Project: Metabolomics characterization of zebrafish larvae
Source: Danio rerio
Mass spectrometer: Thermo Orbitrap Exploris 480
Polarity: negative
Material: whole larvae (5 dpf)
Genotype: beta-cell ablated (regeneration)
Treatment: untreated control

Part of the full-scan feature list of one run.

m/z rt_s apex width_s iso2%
316.121 372 8.2e4 4 -
300.106 372 8.0e4 3 -
404.121 372 7.3e4 3 -
316.080 372 7.3e4 4 -
436.146 372 6.7e4 3 -
276.062 372 5.8e4 3 -
200.986 372 5.4e5 4 -
134.895 372 4.4e5 9 -
295.140 372 4.2e5 4 -
341.037 372 4.0e5 4 -
212.023 372 3.6e5 4 -
284.125 372 2.8e5 4 -
281.099 372 2.6e5 4 -
251.114 372 2.6e5 4 -
219.101 372 1.8e5 4 -
150.994 372 1.3e5 3 -
305.018 372 1.2e5 3 -
185.082 372 1.2e5 7 -
482.756 372 1.1e5 16 -
575.227 372 9.5e4 3 -
339.166 372 8.4e4 3 -
445.136 372 7.0e4 4 -
414.165 372 6.8e4 3 -
175.061 372 6.7e4 4 -
125.024 372 5.7e4 22 -
152.996 373 4.4e5 4 -
565.200 373 4.4e5 3 -
119.035 373 3.4e5 12 -
198.034 373 2.9e5 6 -
167.079 373 2.8e5 4 -
207.087 373 2.7e5 4 -
104.025 373 2.4e5 22 -
385.572 373 2.4e5 4 -
156.006 373 2.2e5 4 -
379.172 373 2.2e5 3 -
236.035 373 2.1e5 3 -
316.043 373 2.0e5 3 -
362.084 373 1.8e5 5 -
266.104 373 1.8e5 4 -
627.375 373 1.7e5 4 -
237.055 373 1.6e5 3 -
77.015 373 1.6e5 3 -
385.070 373 1.5e5 3 -
314.056 373 1.3e5 3 -
288.098 373 1.1e5 3 -
287.143 373 1.0e5 9 -
230.159 373 9.8e4 12 -
414.138 373 9.6e4 5 -
171.066 373 9.3e4 8 -
170.991 373 8.0e4 3 -
302.996 373 8.0e4 4 -
414.077 373 8.0e4 3 -
154.062 373 7.4e4 7 -
457.247 373 7.1e4 9 -
667.087 373 6.0e4 16 -
162.982 373 5.8e4 35 -
168.981 374 5.8e5 4 -
145.014 374 5.6e5 5 -
369.178 374 5.4e5 3 -
328.045 374 4.6e5 4 -
403.162 374 4.4e5 3 -
287.125 374 4.3e5 3 -
446.014 374 4.1e5 3 -
147.030 374 3.5e5 5 -
191.020 374 3.2e5 7 -
95.025 374 3.0e5 73 -
290.034 374 3.0e5 4 -
154.044 374 3.0e5 4 -
282.084 374 2.9e5 4 -
169.081 374 2.8e5 5 -
163.061 374 2.7e5 4 -
538.116 374 2.6e5 3 -
278.070 374 2.5e5 8 -
216.999 374 2.4e5 4 -
174.077 374 2.3e5 4 -
187.073 374 2.2e5 4 -
342.060 374 2.2e5 4 -
242.187 374 2.2e5 9 -
159.030 374 2.1e5 4 -
137.036 374 2.1e5 4 -
214.029 374 2.1e5 4 -
154.966 374 2.0e5 5 -
130.051 374 1.7e5 4 -
209.012 374 1.7e5 5 -
231.099 374 1.7e5 3 -
215.056 374 1.6e5 5 -
144.006 374 1.6e5 4 -
316.069 374 1.3e5 5 -
74.025 374 1.0e5 7 -
551.111 374 1.0e5 3 -
625.359 374 9.7e4 7 -
159.066 374 9.3e4 5 -
144.030 374 8.5e4 6 -
322.060 374 7.9e4 3 -
444.066 374 7.3e4 3 -
217.072 374 7.2e4 6 -
302.136 374 7.2e4 3 -
267.074 374 7.0e4 3 -
149.046 374 6.9e4 13 -
194.997 374 6.6e4 3 -
319.101 374 6.3e4 5 -
483.221 374 6.3e4 6 -
442.139 374 5.9e4 3 -
166.062 374 5.9e4 5 -
403.088 374 5.8e4 3 -
159.041 374 5.6e4 6 -
185.022 374 5.5e4 6 -
305.045 374 5.0e5 5 -
529.129 374 4.3e5 3 -
75.009 374 3.6e5 5 -
96.020 374 3.0e5 5 -
165.005 374 3.0e5 5 -
171.030 374 2.3e5 5 -
216.018 374 1.8e5 4 -
293.082 374 1.3e5 4 -
588.143 374 1.0e5 5 -
199.011 374 8.6e4 3 -
132.030 374 7.4e4 7 -
261.109 374 7.4e4 4 -
162.023 374 6.8e4 9 -
487.216 374 6.6e4 5 -
140.023 374 6.3e4 3 -
134.008 374 6.0e4 5 -
215.104 375 4.6e5 4 -
387.053 375 4.1e5 4 -
85.030 375 3.6e5 10 -
116.035 375 3.5e5 6 -
365.071 375 3.1e5 3 -
179.056 375 3.0e5 6 -
211.001 375 2.5e5 4 -
538.201 375 2.3e5 4 -
153.086 375 1.6e5 4 -
134.036 375 1.4e5 7 -
163.025 375 1.4e5 7 -
391.139 375 1.3e5 5 -
455.131 375 1.3e5 5 -
144.067 375 1.3e5 4 -
176.056 375 1.2e5 6 -
250.019 375 1.1e5 3 -
142.051 375 1.1e5 5 -
370.120 375 1.1e5 6 -
157.025 375 9.3e4 5 -
264.035 375 8.9e4 3 -
397.246 375 7.3e4 5 -
441.272 375 6.9e4 3 -
467.231 375 6.3e4 13 -
149.068 375 6.0e4 3 -
364.089 375 5.5e4 7 -
468.238 375 5.4e4 11 -
300.193 376 2.1e5 5 -
178.026 376 2.1e5 6 -
482.254 376 2.1e5 16 -
194.049 376 2.0e5 3 -
544.129 376 1.7e5 3 -
340.224 376 1.5e5 5 -
199.073 376 1.1e5 4 -
166.013 376 1.0e5 3 -
171.041 376 1.0e5 4 -
446.097 376 9.4e4 3 -
302.212 376 8.6e4 5 -
506.262 376 8.4e4 4 -
242.078 376 8.0e4 6 -
236.060 376 7.9e4 3 -
414.236 376 7.8e4 3 -
203.964 376 5.9e4 3 -
223.082 376 5.7e4 3 -
259.013 376 5.1e5 5 -
217.083 376 4.5e5 5 -
111.009 376 3.4e5 7 -
261.029 376 3.1e5 4 -
76.040 376 2.7e5 3 -
247.112 376 2.4e5 4 -
167.061 376 2.1e5 4 -
481.246 376 2.1e5 16 -
192.052 376 1.9e5 4 -
180.082 376 1.5e5 8 -
265.119 376 1.3e5 3 -
225.088 376 1.1e5 5 -
318.062 376 1.0e5 4 -
189.040 376 9.9e4 7 -
317.231 376 9.7e4 3 -
314.209 376 8.0e4 5 -
138.020 376 7.9e4 3 -
161.009 376 7.6e4 7 -
151.056 376 7.4e4 3 -
360.273 376 6.4e4 3 -
158.939 376 6.2e4 20 -
389.057 376 5.9e4 6 -
343.123 377 4.6e5 4 -
199.038 377 3.4e5 5 -
279.135 377 2.5e5 4 -
251.104 377 2.4e5 5 -
221.093 377 2.3e5 3 -
250.058 377 2.2e5 5 -
330.203 377 1.3e5 4 -
474.236 377 1.1e5 4 -
266.115 377 1.0e5 4 -
350.109 377 1.0e5 5 -
245.971 377 9.1e4 3 -
326.054 377 9.0e4 3 -
342.120 377 8.6e4 4 -
480.239 377 8.5e4 5 -
429.091 377 7.2e4 4 -
196.073 377 6.7e4 4 -
180.053 378 3.0e5 10 -
317.126 378 2.4e5 4 -
346.079 378 2.0e5 4 -
762.944 378 1.4e5 3 -
108.029 378 1.2e5 6 -
775.952 378 1.1e5 3 -
286.177 378 1.0e5 6 -
394.103 378 7.5e4 3 -
255.020 378 6.9e4 4 -
261.124 378 6.8e4 4 -
748.928 378 6.2e4 6 -
265.138 378 5.6e4 3 -
174.947 378 5.5e4 18 -
215.140 378 3.1e5 4 -
887.450 378 2.2e5 9 -
385.246 378 2.1e5 3 -
134.049 378 1.8e5 4 -
195.061 378 1.3e5 6 -
257.078 378 1.3e5 3 -
734.913 378 1.1e5 4 -
197.003 378 1.1e5 7 -
320.062 378 1.0e5 6 -
316.188 378 9.9e4 5 -
494.255 378 9.7e4 18 -
227.168 378 9.6e4 3 -
242.034 379 5.1e5 5 -
373.078 379 4.3e5 17 -
227.961 379 2.7e5 5 -
728.895 379 2.0e5 5 -
272.057 379 2.0e5 4 -
292.130 379 1.5e5 4 -
388.091 379 1.0e5 5 -
177.050 379 1.0e5 5 -
400.091 379 6.3e4 5 -
121.027 380 1.7e5 3 -
200.024 380 1.5e5 3 -
210.104 380 1.4e5 3 -
160.043 380 1.1e5 6 -
256.109 380 8.3e4 3 -
326.209 380 5.9e4 7 -
222.063 380 5.6e4 5 -
202.029 380 6.2e5 4 -
272.162 380 6.1e5 4 -
405.104 380 4.0e5 16 -
96.970 380 2.8e5 42 -
887.952 380 1.6e5 10 -
344.040 380 9.5e4 12 -
290.115 380 8.3e4 5 -
253.110 380 6.8e4 4 -
229.083 380 5.8e4 5 -
247.094 381 5.3e5 5 11
252.074 381 3.7e5 10 -
387.135 381 2.8e5 5 -
287.052 381 2.0e5 5 -
308.138 381 1.5e5 3 -
206.094 381 1.3e5 10 -
527.144 381 1.0e5 10 -
304.034 381 9.6e4 12 -
401.183 381 8.6e4 5 -
325.060 382 2.7e5 16 -
357.086 382 1.5e5 13 -
240.993 382 1.3e5 16 -
197.022 382 8.1e4 5 -
278.115 382 7.1e4 7 -
737.899 382 6.3e4 5 -
312.193 382 5.8e4 5 -
161.046 382 2.9e5 12 -
189.020 382 1.6e5 12 -
341.054 382 9.9e4 12 -
501.665 382 5.6e4 9 -
121.068 382 5.4e4 9 -
103.022 383 3.8e5 11 -
261.041 383 5.5e4 10 -
260.104 384 5.3e5 5 -
73.030 384 9.5e4 9 -
281.029 384 9.4e4 7 -
218.964 384 6.3e4 8 -
307.049 384 5.6e4 15 -
134.895 384 3.6e5 16 -
88.004 384 3.4e5 3 -
305.081 384 2.4e5 7 -
221.958 384 1.3e5 7 -
443.077 384 1.1e5 12 -
264.051 384 9.9e4 10 -
203.036 384 8.2e4 9 -
75.036 384 7.4e4 11 -
202.066 384 7.4e4 19 -
311.089 384 6.1e4 5 -
231.135 385 3.9e5 9 -
297.090 385 2.4e5 6 -
339.075 385 1.6e5 16 -
319.097 385 1.3e5 7 -
219.955 385 7.8e4 8 -
271.023 385 7.6e4 15 -
178.991 385 7.5e4 12 -
201.125 386 5.1e5 5 -
283.069 386 1.2e5 5 -
287.037 386 8.8e4 11 -
235.109 386 7.2e4 5 -
304.138 386 6.9e4 6 -
441.080 386 3.7e5 12 -
239.044 386 6.8e4 5 -
203.067 387 4.6e5 5 -
280.086 387 2.9e5 5 -
95.025 387 2.0e5 14 -
124.002 387 1.6e5 25 -
173.057 387 1.3e5 4 -
223.028 387 1.0e5 7 -
212.149 387 5.8e4 5 -
136.892 388 1.2e5 17 -
187.072 389 4.4e5 8 -
211.002 389 6.4e4 10 -
132.868 390 1.3e5 5 -
134.865 390 9.4e4 5 -
126.965 391 5.2e5 14 -
276.078 391 4.1e5 7 -
123.902 391 1.8e5 14 -
271.087 391 9.6e4 7 -
136.863 391 5.4e4 6 -
346.089 391 5.1e5 5 -
290.945 391 4.0e5 8 -
281.095 391 4.0e5 8 -
142.999 391 3.8e5 8 -
196.090 391 2.2e5 7 -
115.004 391 2.1e5 10 -
274.950 391 1.8e5 7 -
300.136 391 1.7e5 14 -
125.900 391 7.2e4 12 -
71.014 391 5.9e4 9 -
174.017 392 6.1e5 8 -
313.060 392 5.9e5 9 4
244.130 392 1.0e5 10 -
236.005 392 8.2e4 9 -
294.064 392 7.2e4 5 -
172.994 392 6.0e4 20 -
226.012 393 2.3e5 9 32
254.015 393 2.0e5 12 -
186.019 393 5.7e4 7 -
295.049 393 2.0e5 7 -
271.106 393 2.0e5 7 -
376.122 393 1.3e5 11 -
190.036 393 5.9e4 7 -
93.009 394 4.3e5 7 -
133.016 394 3.3e5 6 -
151.040 394 1.6e5 8 -
218.030 394 1.2e5 7 -
160.044 394 1.1e5 7 -
301.092 394 9.2e4 4 -
758.208 394 6.5e4 4 -
323.073 394 5.8e4 4 -
232.045 394 5.8e4 5 -
202.988 395 2.3e5 49 -
387.113 395 3.0e5 7 -
217.119 395 1.1e5 8 -
502.157 396 6.0e5 5 -
355.162 396 1.5e5 5 -
258.071 396 1.2e5 5 -
233.093 396 9.7e4 7 -
152.124 397 1.1e5 8 -
304.034 397 6.6e4 6 -
159.030 397 5.9e4 14 -
210.088 398 3.2e5 8 -
124.002 398 1.4e5 7 -
188.972 398 1.2e5 20 -
273.109 399 3.7e5 5 -
358.119 399 6.9e4 9 -
441.100 399 6.4e4 7 -
139.026 399 3.4e5 12 -
299.072 399 1.2e5 7 -
819.384 399 1.2e5 5 -
183.029 399 8.3e4 12 -
285.086 399 6.7e4 7 -
400.115 399 5.9e4 5 -
271.070 400 1.1e5 6 -
154.026 400 1.0e5 5 -
173.057 400 8.8e4 10 -
810.040 400 8.6e4 5 -
204.080 400 8.6e4 7 -
216.114 400 7.0e4 7 -
294.038 400 7.0e4 7 -
823.046 400 6.3e4 7 -
462.151 400 5.7e4 6 -
88.004 401 4.2e5 22 -
116.929 401 3.7e5 28 -
415.123 401 2.7e5 7 -
290.020 401 1.7e5 7 -
237.076 401 1.6e5 7 -
419.118 401 1.3e5 7 -
344.040 401 8.6e4 7 -
144.923 401 7.4e4 15 -
236.953 401 6.9e4 14 -
473.165 402 3.5e5 6 -
159.066 402 2.1e5 6 -
232.059 402 1.9e5 6 -
272.056 402 1.7e5 7 -
157.014 402 1.2e5 8 -
